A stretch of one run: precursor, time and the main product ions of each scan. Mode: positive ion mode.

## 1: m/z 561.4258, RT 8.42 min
       MZ Abundance
 283.1886         5
 478.3237        11
 559.1314       100
 559.4160         7

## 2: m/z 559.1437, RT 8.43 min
       MZ Abundance
 158.9615        75
 356.0730        86
 357.0686       100
 358.0676        97

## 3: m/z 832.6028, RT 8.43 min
       MZ Abundance
  86.0974         2
 125.0006         1
 133.0876         1
 146.9808         5
 184.0723       100
 185.0773         3
 489.2401         1
 627.5270         2
 645.4814         1
 646.4913         2
 647.5058         6
 648.4997         3
 649.5173         8
 650.5237         4
 651.5228         1
 652.6035         2
 653.6025         1
 769.4841         1
 770.4939         2
 771.4940         6
 772.5018         3
 773.5180         9
 774.5115         5
 775.5239         2
 776.5969         6
 777.5983         3
 778.6048         2
 780.5585         2
 828.5514         3
 829.7551         1
 830.5692         7

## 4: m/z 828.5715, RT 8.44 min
       MZ Abundance
  86.0965         9
 133.0834         5
 146.9810         9
 151.0833         3
 184.0725       100
 185.0765         3
 263.8268         3
 479.3174         3
 543.4968         4
 625.5193         4
 627.5305         6
 645.4873        12
 646.4819        10
 647.5006        13
 648.5140         6
 649.5182        22
 650.5242         9
 750.5903         3
 769.4781        10
 770.4695         6
 771.4971        24
 772.4897         5
 773.5039        17
 774.5154         6
 782.5201         3
 782.5581         3
 798.5273         3
 826.5389         3

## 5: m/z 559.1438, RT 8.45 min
       MZ Abundance
 109.1019        66
 223.0658       100
 478.3324        60

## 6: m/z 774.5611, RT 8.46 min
       MZ Abundance
  81.0697         3
  86.0974         6
  89.0607         2
  95.0851         2
 107.0842         3
 109.1000         2
 129.0885         2
 133.0852         3
 146.9809        11
 147.1024         3
 171.1144         2
 184.0727       100
 185.0750         7
 292.2990         3
 305.2791         3
 385.2732        30
 386.2801         7
 390.2756         8
 462.2726         2
 575.5045         8
 597.4883        18
 599.4988         2
 633.5261         6
 637.5417         3
 666.4810         2
 721.4725        18
 731.5063         3
 735.5619         3
 760.5936         2
 770.5472         3
 772.6122         2

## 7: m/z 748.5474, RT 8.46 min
       MZ Abundance
  69.0337         5
  86.0953         4
  89.0593         4
 101.0946         4
 121.1008         4
 131.0855         5
 133.0854         5
 135.1199         8
 145.0999         4
 159.1177         4
 159.1328         4
 184.0724       100
 185.0743         5
 203.1794         8
 294.3149         5
 307.3007         5
 361.2743        39
 362.2736         5
 364.2596         8
 385.2717        29
 386.2797        11
 392.2909         9
 462.7917         6
 568.5029         4
 570.5223         9
 597.4829         6
 603.5297        18
 604.5375        14
 605.5494        22
 606.5571        14
 607.5143         4
 611.5315         8
 666.4821         4
 694.5164        14
 725.5437         5
 745.5887         6

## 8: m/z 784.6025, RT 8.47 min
       MZ Abundance
  86.0961         3
 124.9998         1
 146.9816        10
 184.0728       100
 185.0760         7
 577.5219         3
 578.5236         1
 597.4866         3
 598.4910         2
 599.5005         6
 600.5074         2
 721.4783         2
 722.4828         3
 723.4951         7
 724.4978         3
 780.5519         4
 781.5573         4
 782.5676        11

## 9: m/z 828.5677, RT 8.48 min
       MZ Abundance
  86.0966        24
 133.0886         4
 146.9810        36
 162.9548         3
 177.1102         3
 181.0835         3
 184.0729       100
 185.0771         4
 273.1671         3
 341.3022         8
 342.2968         3
 623.5048         7
 625.5153         8
 627.5248         6
 628.5355         3
 645.4890        43
 646.4882        14
 647.4998        48
 648.5045        13
 649.5167        51
 650.5176        12
 651.5186         4
 769.4824        41
 770.4815        15
 771.0820         4
 771.4912        53
 772.5010        19
 773.5126        32
 774.5132        12
 824.6438         4
 825.5528         3
 826.5628         4

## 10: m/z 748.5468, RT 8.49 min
       MZ Abundance
  83.0863         5
  86.0931         6
  89.0585         8
  93.0680         4
  95.0867         6
 103.0766         6
 105.0704         4
 109.1022         8
 133.0893         6
 146.9855         6
 147.0992         5
 157.0995         4
 175.1504         5
 184.0729       100
 185.0752         7
 307.3039         4
 361.2732        37
 362.2768        10
 364.2635         7
 385.2725        32
 386.2761         7
 392.2957        12
 393.2947         5
 568.5076         9
 569.4575         8
 570.5208        15
 603.5320        16
 604.5424        10
 605.5453        16
 606.5518        11
 611.5453         6
 692.4880        10
 693.5138         5
 694.5175        21
 695.5080         4
 721.4873         5

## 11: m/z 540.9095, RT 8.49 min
       MZ Abundance
 123.0413         7
 195.0990         6
 225.0647         6
 265.2514         6
 313.2017         6
 319.1968        19
 321.2080        22
 322.2155         7
 337.1647         6
 337.2041        23
 338.2117         9
 339.2192        26
 355.0706         7
 356.0825         6
 357.2311         6
 371.2455         6
 398.7581         7
 399.2661         7
 399.7739         9
 478.3297       100
 479.3289        25
 480.3469         8
 538.2880        12
 539.2549         6
 539.2869         9

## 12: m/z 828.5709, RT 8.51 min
       MZ Abundance
  81.0343         3
  86.0960        14
 133.0834         5
 146.9804        18
 172.1096         4
 184.0730       100
 185.0689         4
 231.1477         3
 305.9754         3
 341.3059         3
 375.2464         3
 396.2726         3
 489.2417         4
 502.3341         3
 506.0429         3
 627.5270         6
 644.5289         4
 645.4841        24
 646.4818        10
 647.5044        22
 648.5107        15
 649.5159        28
 650.5192        11
 769.4749        18
 770.4763         9
 771.4921        18
 772.5032        11
 773.5085        24
 774.5129         6
 781.5641         3
 782.5711         4
 808.5859         3
 826.6358         4

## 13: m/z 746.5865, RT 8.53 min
       MZ Abundance
  86.0956         3
  89.0593         4
 133.0862        12
 146.9783         4
 149.1301         3
 151.1520         3
 157.0996         3
 173.1438         3
 177.1138         5
 184.0725       100
 185.0734         8
 187.1114         3
 191.1246         3
 192.1309         3
 209.0765         2
 247.2377         3
 263.2444         3
 279.2642         3
 280.2672         3
 306.2782         4
 309.1308         3
 354.2789         2
 361.2739         7
 364.2619         9
 365.2841         2
 385.2763        22
 386.2778         3
 431.2643         2
 463.3085         3
 568.5073         6
 603.5317        26
 604.5433        14
 605.5513        22
 606.5573        11
 666.4664         3
 692.5008         9

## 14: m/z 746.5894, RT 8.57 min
       MZ Abundance
  89.0588        12
 133.0861        11
 147.0993        12
 177.1120         5
 184.0730       100
 185.0734         7
 219.1574         5
 250.1494         4
 279.8492         4
 308.3080         5
 353.2113         5
 361.2835         5
 364.2612        27
 365.2651         5
 385.2735        51
 386.2748         8
 392.2918         6
 541.3391         5
 561.0472         4
 568.4979         5
 603.5365        60
 604.5419        35
 605.5542        50
 606.5515        31
 607.5090        15
 692.4962        10
 725.5581         9
 743.5391         6
 744.5864        24

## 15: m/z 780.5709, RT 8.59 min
       MZ Abundance
  86.0962         2
 124.9991         1
 146.9809        10
 184.0728       100
 185.0761         5
 575.5061         2
 577.5195         2
 597.4861         5
 598.4898         2
 599.4995         6
 600.5057         2
 721.4791         4
 722.4827         2
 723.4948         6
 724.4980         2

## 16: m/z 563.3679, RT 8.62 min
       MZ Abundance
 313.1872        27
 319.1932        37
 339.2475       100
 340.2565        32
 478.3206        24
 560.1326        24
 561.1344        41
 561.4094        27

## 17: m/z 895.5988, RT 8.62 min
       MZ Abundance
  86.0938        41
 173.1579        29
 184.0725        60
 302.2083        33
 723.4919        32
 725.5587        33
 754.5884        27
 780.5518       100
 781.5718        31
 782.5656        74
 809.6483        48
 830.5569        33
 832.5992        43
 835.6675        55
 837.6873        32
 892.5504        33

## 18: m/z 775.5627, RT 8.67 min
       MZ Abundance
  86.0964         1
  89.0617         1
  95.0838         1
 103.0733         1
 121.1011         1
 124.9995         2
 133.0845         4
 135.1139         2
 146.9810        14
 184.0730       100
 185.0734         4
 186.0795         1
 191.1254         1
 292.2982         2
 354.2687         1
 361.2688         1
 385.2727        13
 386.2795         5
 387.2794         2
 390.2798         2
 393.2971         1
 524.3218         1
 575.5044         3
 576.5019         1
 591.3724         1
 596.5419         1
 597.4831        13
 598.4883         3
 605.5642         1
 633.5240         2
 719.4659         1
 721.4806        13
 722.4731         1
 723.4974         2
 731.5042         2
 772.6028         2

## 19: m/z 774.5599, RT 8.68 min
       MZ Abundance
  86.0947         2
  87.0427         2
  89.0573         3
  95.0844         2
 103.0765         2
 125.0002         2
 133.0864         2
 146.9813         9
 161.1320         2
 164.0088         4
 177.1116         2
 184.0723       100
 185.0743         4
 186.0810         2
 191.1317         1
 385.2748        16
 386.2780         6
 387.2841         5
 390.2811         3
 478.3304         2
 502.3332         2
 543.4965         2
 549.3074         1
 550.2874         2
 575.5024         2
 597.4863         8
 633.5304         3
 634.5210         2
 637.5359         2
 719.4624         2
 721.4843        10
 731.5061         2
 760.5826         3
 772.5746         2
 772.6186         1
 774.5507         5

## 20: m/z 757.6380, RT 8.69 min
       MZ Abundance
 184.0727       100
 185.0763         5

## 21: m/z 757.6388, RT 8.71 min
       MZ Abundance
 184.0728       100
 185.0762         4

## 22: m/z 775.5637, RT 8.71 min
       MZ Abundance
  86.0964         3
  89.0586         2
 104.1060         1
 125.0001         1
 129.0909         3
 133.0855         2
 146.9817         9
 164.0074         2
 175.1441         1
 177.1198         2
 184.0729       100
 185.0774         5
 186.0824         2
 233.8136         1
 385.2738        12
 386.2785         4
 387.2918         3
 390.2809         5
 504.3396         1
 524.2841         1
 524.3140         1
 575.4985         2
 577.5198         1
 595.4611         2
 597.4887        18
 598.4903         2
 611.5396         1
 633.5291         1
 637.5515         2
 638.5589         2
 719.4803         2
 721.4863         9
 722.4830         2
 731.5060         2
 751.5835         1
 773.6336         1

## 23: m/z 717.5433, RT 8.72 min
       MZ Abundance
  89.0611         5
 133.0867         7
 145.1202         4
 151.0875         5
 159.1377         4
 184.0731       100
 199.0908         3
 235.1508         3
 239.2360         3
 263.2433         5
 306.2784         4
 337.2750         7
 563.3283         5
 575.5027        52
 576.5066        29
 577.5082         9
 635.4151         3

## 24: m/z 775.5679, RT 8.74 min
       MZ Abundance
  86.0960         3
 124.9986         2
 131.0854         2
 145.1012         1
 146.9808        12
 147.1106         1
 161.1177         1
 164.0116         2
 184.0726       100
 185.0771         6
 338.3546         2
 361.2726         1
 385.2706        19
 386.2795         7
 387.2856         5
 390.2766         3
 392.2816         1
 441.2455         2
 478.3290         3
 573.4938         1
 575.5143         7
 577.5204         2
 595.4619         2
 597.4857        14
 598.4901         3
 616.7175         1
 632.6264         1
 633.5292         3
 637.5563         3
 720.5298         4
 721.4712        11
 721.5400         3
 751.5809         2
 760.5815         3
 761.5917         2
 772.6119         3

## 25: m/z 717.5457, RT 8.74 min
       MZ Abundance
  86.0992         6
  89.0582        15
 101.0984         4
 103.0755         8
 124.9974         7
 129.0706         5
 133.0864        10
 177.1136         5
 184.0726       100
 185.0763        13
 191.1250         4
 209.1305         3
 219.1567         3
 271.1480         4
 282.2843         6
 306.2839         4
 386.2450         6
 418.7482         4
 575.5039        69
 576.5109        20
 577.5123         9
 709.4603         3

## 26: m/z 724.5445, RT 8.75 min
       MZ Abundance
  86.0987         2
  89.0582         3
 119.0845         3
 124.9993         2
 129.0658         1
 131.0842         2
 133.0842         2
 137.1316         1
 146.9797         1
 147.1131         1
 161.1338         1
 171.1173         1
 177.1086         2
 184.0728       100
 185.0764         1
 203.1799         4
 269.2243         1
 279.2673         4
 361.2743        32
 362.2762         6
 363.2842         1
 364.2600        10
 365.2639         2
 542.4920         8
 543.4955         5
 583.5106         3
 584.5175         2
 666.4806        11
 667.4887         5

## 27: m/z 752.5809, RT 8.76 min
       MZ Abundance
  86.0967         3
 105.0693         1
 124.9981         1
 146.9817         2
 171.1171         1
 177.1625         1
 184.0730       100
 185.0757         1
 307.3015         2
 361.2727        14
 362.2759         4
 392.2945         3
 568.5083         9
 569.5116         3
 570.5187         3
 571.5359         1
 609.5303         3
 610.5272         2
 611.5425         2
 612.5482         1
 692.4950         9
 693.5027         4
 694.5167         4
 695.5202         3
 696.5403         1
 749.4467        13
 750.4501         5
 752.5716         3

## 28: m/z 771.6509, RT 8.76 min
       MZ Abundance
  71.0736         2
  89.0581         2
  93.0705         2
 103.0753         2
 121.1003         2
 124.9976         2
 133.0863         5
 138.0527         2
 146.9820         2
 161.1179         2
 164.0084         2
 173.1312         1
 184.0722       100
 185.0755        14
 186.0746         1
 186.1280         1
 385.2724        11
 386.2784         3
 390.2814         2
 401.2474         1
 510.3488         1
 576.5009         2
 599.5015         2
 628.5352         1
 629.5451         1
 633.5253         2
 634.5158         2
 661.7832         2
 710.4862         2
 723.5174         2
 731.4803         2
 767.5783         2
 768.5032         4
 768.5543         7
 769.4800         3
 769.5603         2

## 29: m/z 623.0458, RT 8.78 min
       MZ Abundance
 125.9896         5
 291.9373         5
 331.9550        11
 393.9683        14
 413.9756        10
 415.9697        10
 455.9856        14
 475.9947        16
 477.9900        29
 540.0035       100
 541.0170         7
 558.0145        31

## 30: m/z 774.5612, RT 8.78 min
       MZ Abundance
  86.0943         2
  89.0590         5
 103.0738         2
 133.0868         3
 146.9819        11
 155.0078         2
 159.1361         2
 161.1159         2
 164.0063         2
 177.1161         3
 183.9693         2
 184.0732       100
 185.0817         3
 259.1890         2
 279.2682         2
 381.1923         2
 385.2707        10
 386.2786         6
 387.2907         8
 390.2740         3
 475.2864         2
 575.5066         3
 595.3693         2
 596.5343         3
 597.4880         4
 630.5466         3
 633.5200         2
 634.5284         2
 719.4511         2
 720.5306         2
 721.4807         8
 729.4775         3
 731.5024         5
 760.5877         2
 772.5237         3
 772.6019         2

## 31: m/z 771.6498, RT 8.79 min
       MZ Abundance
  87.0433         4
  89.0587         6
 101.0595         3
 109.0764         3
 117.0909         2
 131.0677         3
 133.0846         5
 145.1212         3
 147.1016         4
 161.1214         3
 176.1074         3
 177.1140         3
 184.0723       100
 185.0754        13
 186.0767         5
 205.1414         2
 208.1322         2
 298.1923         3
 385.2732        16
 386.2774         4
 390.2758         7
 547.3481         3
 628.6063         2
 629.5503         7
 630.5522         5
 631.5676         3
 633.5292         5
 729.4745         2
 731.4918         3
 732.5255         3
 751.5847         4
 760.6025         6
 767.5758         3
 768.4896         4
 768.5678        24
 769.5585        22

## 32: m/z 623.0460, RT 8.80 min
       MZ Abundance
 331.9533         9
 351.9581         7
 393.9716        18
 413.9782         8
 415.9709         8
 455.9886        16
 457.9857         5
 475.9917        16
 477.9877        40
 540.0070       100
 541.0057        10
 558.0170        28
 559.0164         6

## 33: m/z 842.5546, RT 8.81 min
       MZ Abundance
  86.0967         6
  87.0439         7
 133.0841        12
 146.9818        15
 149.1057         4
 184.0730       100
 185.0773        12
 186.0815         5
 575.5131         6
 577.5258         6
 597.4942         9
 599.4998        12
 721.4852         6
 722.4842         6
 723.4889        16
 724.4969        10
 779.6252         6
 780.5519        31
 781.5267        12
 781.5703        17
 782.5733        47
 783.5668        35
 783.7833         5
 784.5676        16
 838.6201        14
 839.6434         8
 840.5203        18
 840.5958        11

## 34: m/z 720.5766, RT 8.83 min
       MZ Abundance
  85.0637         2
  89.0595         2
  97.0613         1
 103.0760         4
 115.1137         1
 119.0863         2
 129.0553         2
 133.0881         5
 149.1317         2
 171.1165         2
 177.1122         3
 184.0711        23
 203.1814         4
 219.7970         1
 230.1503         2
 259.1696         1
 269.2249         4
 279.2713         4
 284.3070         2
 324.6921         2
 330.2787         3
 361.2745       100
 362.2744        16
 364.2611        35
 438.2983         3
 484.2747         7
 575.5024         2
 576.5040         9
 577.4974         2
 583.5074        19
 584.5116         4
 666.4821         2
 676.2657        11
 677.2701         5
 717.5775         2
 718.6004         3

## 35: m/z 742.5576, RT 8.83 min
       MZ Abundance
  81.0693         3
  86.0971         3
  89.0592         9
  97.1021         6
 101.0950         3
 103.0762         5
 117.0888         6
 120.9653         6
 133.0856         8
 144.0789         3
 147.0996         3
 164.0072        10
 173.1535         3
 177.1110         6
 184.0728       100
 185.0716         3
 213.1112         3
 222.1451         3
 223.1440         3
 243.1830         3
 279.2654         3
 314.2987         3
 341.3008         3
 478.3366         3
 583.5253         3
 599.5081         5
 600.5048         3
 601.5194        22
 602.5198        13
 603.5400        15
 604.5377         7
 605.4921         5
 605.5544        24
 606.5532         8
 703.4673        14
 704.4726         3

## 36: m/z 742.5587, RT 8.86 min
       MZ Abundance
  81.0682         3
  89.0595         6
  99.1135         3
 103.0776         5
 119.0900         3
 120.9652         9
 125.0053         3
 133.0845         8
 147.0999         5
 164.0092        10
 177.1106         6
 184.0725       100
 185.0765         9
 248.2451         3
 257.1430         3
 260.1535         3
 263.2419         5
 345.2007         3
 359.1980         3
 447.2592         3
 601.5219        19
 602.5191         8
 603.5281        16
 604.5335         8
 605.4779         4
 605.5461        31
 606.4917         6
 606.5577         5
 666.4830         5
 683.4576         3
 703.4719        11
 704.4714         3
 739.4891         4
 742.5593         3

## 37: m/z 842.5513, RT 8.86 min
       MZ Abundance
  86.1019         3
 104.1104         5
 129.0913         3
 145.1217         4
 146.9822         7
 153.1041         3
 177.1121         3
 184.0733       100
 185.0757         5
 186.0810         5
 186.1272         3
 504.9678         3
 541.2684         3
 597.4861         3
 599.4998         4
 600.5139         3
 657.5234         3
 666.4844         4
 721.4952         3
 723.4856        12
 725.4361         3
 779.5983         3
 780.5659         9
 781.5030         8
 781.5601        11
 782.5663        30
 783.5786        17
 784.5788         4
 788.5541         3
 838.6304         8
 839.6219         3
 839.6887         6
 840.5131         7
 840.6288         6

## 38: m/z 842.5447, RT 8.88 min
       MZ Abundance
  86.0951         5
  89.0592        10
 103.0756         4
 133.0818         4
 146.9841         5
 184.0724       100
 185.0748         9
 186.0737         4
 417.2489         3
 576.5208         3
 599.4861         6
 655.6143         6
 721.4695         4
 723.4948         9
 725.5518         6
 779.6039         7
 780.5469        15
 781.5417        12
 781.6143         3
 782.5636        42
 783.5701        23
 784.5721         5
 838.5471         4
 838.6390         6
 839.5410         4
 839.6382         9
 840.5173         5

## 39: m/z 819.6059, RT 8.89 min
       MZ Abundance
  86.0960         1
  89.0603         1
 133.0834         1
 135.1490         1
 147.1002         1
 184.0726       100
 185.0744        12
 186.0773         6
 205.1390         1
 217.1774         1
 244.1774         1
 245.1570         2
 253.1574         1
 283.7819         1
 467.3238         1
 518.3323         1
 692.4929         1
 751.5753         1
 753.5718         1
 757.5145         1
 759.5056         3
 760.4982         2
 776.5938         1
 784.6173         1
 806.5512         2
 809.6663         1
 815.5655         3
 815.6981        33
 816.5128         1
 816.5882         4
 816.7037        23
 817.5970         2
 817.6547         3
 817.7164         6
 819.6027        10

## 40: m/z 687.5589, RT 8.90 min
       MZ Abundance
  59.0500         4
  86.0969         6
  89.0606        20
 103.0750         6
 147.0984         6
 179.1185         8
 184.0729       100
 185.0788         8
 239.1419         4
 293.2028         5
 373.2204         4
 402.2429         5
 404.2357         4
 461.2739         6
 491.2805         4
 643.2033         4
 644.1901         7
 651.2200        14
 652.2253         5
 685.4404         6

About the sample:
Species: Homo sapiens
MS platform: maXis
Study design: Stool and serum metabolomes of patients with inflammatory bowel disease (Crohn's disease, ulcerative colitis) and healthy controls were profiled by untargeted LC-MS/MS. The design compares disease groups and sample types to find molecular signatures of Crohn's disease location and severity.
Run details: material: blood serum; clinical group: inflammatory bowel disease
Project: IBD 200 Human Fecal and Serum Samples 020520
